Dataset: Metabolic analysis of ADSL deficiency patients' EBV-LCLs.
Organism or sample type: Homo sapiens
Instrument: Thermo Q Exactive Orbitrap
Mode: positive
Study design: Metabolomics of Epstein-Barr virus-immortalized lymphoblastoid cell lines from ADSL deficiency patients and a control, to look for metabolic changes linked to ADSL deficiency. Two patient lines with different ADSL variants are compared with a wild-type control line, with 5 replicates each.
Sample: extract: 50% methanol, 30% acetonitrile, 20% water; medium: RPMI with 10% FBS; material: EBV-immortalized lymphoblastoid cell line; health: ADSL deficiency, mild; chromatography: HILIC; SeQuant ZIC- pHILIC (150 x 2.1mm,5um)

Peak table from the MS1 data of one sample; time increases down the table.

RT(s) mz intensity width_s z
217 211.144 8.2e4 13 -
217 223.096 7.9e4 9 -
219 189.073 5.8e5 15 -
219 139.050 1.6e5 15 -
219 283.175 9.3e4 35 -
219 212.081 9.2e4 8 -
219 316.014 8.3e4 10 -
220 207.113 4.5e5 15 -
220 186.076 2.9e5 54 -
220 250.043 2.1e5 13 -
220 144.081 1.5e5 14 -
220 159.076 1.4e5 43 -
220 131.049 1.2e5 14 -
220 107.049 1.1e5 14 -
221 103.054 4.5e5 16 -
221 263.110 1.6e5 11 -
221 159.113 1.1e5 19 -
221 229.141 9.4e4 59 -
221 150.076 8.6e4 6 -
223 210.050 2.2e5 18 -
223 118.065 2.1e5 20 -
223 190.086 1.6e5 16 -
224 178.086 2.4e5 27 -
224 242.284 1.1e5 33 -
224 404.218 8.7e4 5 -
224 220.182 8.7e4 45 -
225 212.106 1.8e5 53 -
225 139.050 1.3e5 6 -
225 168.102 8.3e4 52 -
226 149.060 1.3e5 15 -
226 173.081 8.1e4 27 -
228 248.160 1.2e5 14 -
230 261.088 2.4e5 27 -
230 204.113 1.3e5 24 -
230 258.991 1.3e5 10 -
231 102.068 9.6e4 37 -
231 117.091 9.6e4 25 -
231 401.248 9.3e4 82 -
231 196.097 9.3e4 22 -
233 139.098 3.9e5 15 -
